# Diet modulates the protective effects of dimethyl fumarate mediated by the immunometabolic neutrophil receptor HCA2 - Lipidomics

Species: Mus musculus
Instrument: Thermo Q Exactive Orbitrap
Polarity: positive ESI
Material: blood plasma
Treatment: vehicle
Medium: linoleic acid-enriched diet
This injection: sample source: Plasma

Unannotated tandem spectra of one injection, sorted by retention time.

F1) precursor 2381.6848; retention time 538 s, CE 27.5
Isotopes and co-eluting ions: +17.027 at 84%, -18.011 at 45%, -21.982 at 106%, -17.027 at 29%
strong (>30%): 184.074 621.490 647.502 804.560
medium (5-30%): 622.490 648.517 745.477 781.563 830.573 1088.431

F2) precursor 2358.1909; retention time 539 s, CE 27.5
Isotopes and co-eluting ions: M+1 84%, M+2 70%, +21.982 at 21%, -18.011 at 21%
strong (>30%): 184.074 597.487 621.486 647.503 721.480 745.479 780.553 804.554
medium (5-30%): 622.494 830.573

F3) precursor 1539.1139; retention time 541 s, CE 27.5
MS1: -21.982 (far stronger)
strong (>30%): 146.982 184.074 597.487 598.490 721.480
medium (5-30%): 575.505 576.509 722.483 780.554 781.559

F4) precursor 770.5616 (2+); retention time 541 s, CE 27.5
strong (>30%): 184.074

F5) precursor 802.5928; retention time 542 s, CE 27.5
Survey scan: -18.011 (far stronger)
strong (>30%): 184.074
medium (5-30%): 91.950
weak (<5%): 86.097

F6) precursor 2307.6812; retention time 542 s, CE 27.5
strong (>30%): 184.074
medium (5-30%): 198.089 502.332 575.506 597.489 721.487 722.491 758.570 780.557 781.562

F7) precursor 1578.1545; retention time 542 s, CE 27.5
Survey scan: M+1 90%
strong (>30%): 184.074
medium (5-30%): 187.737 217.049 261.219 330.549 1531.058
weak (<5%): 170.469 172.317 214.835 236.609

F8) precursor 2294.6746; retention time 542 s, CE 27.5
strong (>30%): 184.074
medium (5-30%): 198.090 478.335 502.329 575.506 758.571 778.049 780.558 796.524 1156.831

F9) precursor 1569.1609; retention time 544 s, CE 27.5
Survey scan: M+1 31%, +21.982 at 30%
strong (>30%): 184.074
medium (5-30%): 185.077
weak (<5%): 125.000 186.078

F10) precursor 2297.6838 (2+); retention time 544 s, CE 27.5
strong (>30%): 597.487 721.480 780.554 781.557
medium (5-30%): 575.504 598.489 722.484 758.573 782.564 1539.119

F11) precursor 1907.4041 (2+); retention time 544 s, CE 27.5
strong (>30%): 597.488 721.480 758.571 780.554 781.556
medium (5-30%): 575.506 598.491 722.485 759.576 782.566

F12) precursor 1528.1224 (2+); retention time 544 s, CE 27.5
strong (>30%): 597.487 721.480 758.573 780.554 781.555
medium (5-30%): 502.330 575.504 598.490 722.485 759.579

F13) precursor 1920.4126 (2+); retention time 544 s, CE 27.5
strong (>30%): 597.487 721.482 722.481 758.572 780.554 781.556
medium (5-30%): 598.490 759.571 782.559 808.578

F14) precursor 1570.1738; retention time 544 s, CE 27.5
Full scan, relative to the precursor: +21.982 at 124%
strong (>30%): 184.074
medium (5-30%): 185.077 186.078
weak (<5%): 125.000

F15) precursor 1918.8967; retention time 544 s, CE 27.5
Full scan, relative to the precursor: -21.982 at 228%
strong (>30%): 146.982 184.074 597.488 598.490 721.481 722.482 780.554 781.556
medium (5-30%): 575.507 576.508

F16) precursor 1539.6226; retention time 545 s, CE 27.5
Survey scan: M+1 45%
strong (>30%): 184.074
medium (5-30%): 146.982 597.486 598.491 721.481 722.483 780.554 781.559
weak (<5%): 198.090 575.506

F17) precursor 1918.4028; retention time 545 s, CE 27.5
strong (>30%): 146.982 184.074 597.487 598.491 721.480 780.554
medium (5-30%): 198.090 575.506 722.484 781.555

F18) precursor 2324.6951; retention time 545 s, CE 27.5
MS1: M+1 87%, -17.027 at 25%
strong (>30%): 184.074
medium (5-30%): 597.485 758.573 780.559
weak (<5%): 185.078 198.090 575.507 598.496 721.488 781.564

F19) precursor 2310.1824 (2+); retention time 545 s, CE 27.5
strong (>30%): 597.488 721.480 780.554 781.557
medium (5-30%): 575.505 598.488 623.507 722.480 758.581 806.564

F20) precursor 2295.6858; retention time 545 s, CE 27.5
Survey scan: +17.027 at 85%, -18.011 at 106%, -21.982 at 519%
strong (>30%): 184.074 575.507 597.488 721.478 780.552
medium (5-30%): 198.090 478.334 502.336 778.051 781.564

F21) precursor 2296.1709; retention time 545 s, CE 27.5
strong (>30%): 184.074 575.506 597.487 721.480 780.553
medium (5-30%): 198.089 502.334 598.489 722.483 781.560

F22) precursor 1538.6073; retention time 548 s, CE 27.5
strong (>30%): 146.982 597.488 721.481 780.554
medium (5-30%): 184.074 198.089 575.505 598.491 722.485 781.557

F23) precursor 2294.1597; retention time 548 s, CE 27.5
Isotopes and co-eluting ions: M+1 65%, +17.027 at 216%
strong (>30%): 184.073 198.089 478.331 502.329 575.505 1156.831
medium (5-30%): 503.331 649.424 1156.314 1157.345

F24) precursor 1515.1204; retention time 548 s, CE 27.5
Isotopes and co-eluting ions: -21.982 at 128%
strong (>30%): 184.074
weak (<5%): 758.571

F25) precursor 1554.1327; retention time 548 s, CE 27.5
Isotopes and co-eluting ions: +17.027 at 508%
strong (>30%): 184.074
medium (5-30%): 146.982 198.089 502.329 504.346 597.488 598.494 623.500 721.481 780.560

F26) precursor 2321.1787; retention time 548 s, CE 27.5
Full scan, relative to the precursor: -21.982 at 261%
strong (>30%): 184.074 198.089 502.332 575.508 597.483 721.482 780.554
medium (5-30%): 478.333 479.340 503.332

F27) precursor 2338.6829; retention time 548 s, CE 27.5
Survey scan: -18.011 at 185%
strong (>30%): 184.074
medium (5-30%): 546.666 597.490 598.497 721.480 722.479 780.561 1424.456 1798.601 1860.994

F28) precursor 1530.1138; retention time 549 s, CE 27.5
strong (>30%): 184.074
medium (5-30%): 185.077 198.090 502.328
weak (<5%): 125.000 146.983 478.330 503.334 598.491

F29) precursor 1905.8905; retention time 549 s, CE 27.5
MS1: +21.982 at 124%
strong (>30%): 184.074 597.490
medium (5-30%): 146.982 271.284 502.329 566.154 575.505 721.482 780.557 1144.206

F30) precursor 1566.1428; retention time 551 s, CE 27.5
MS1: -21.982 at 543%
strong (>30%): 184.074
weak (<5%): 146.982
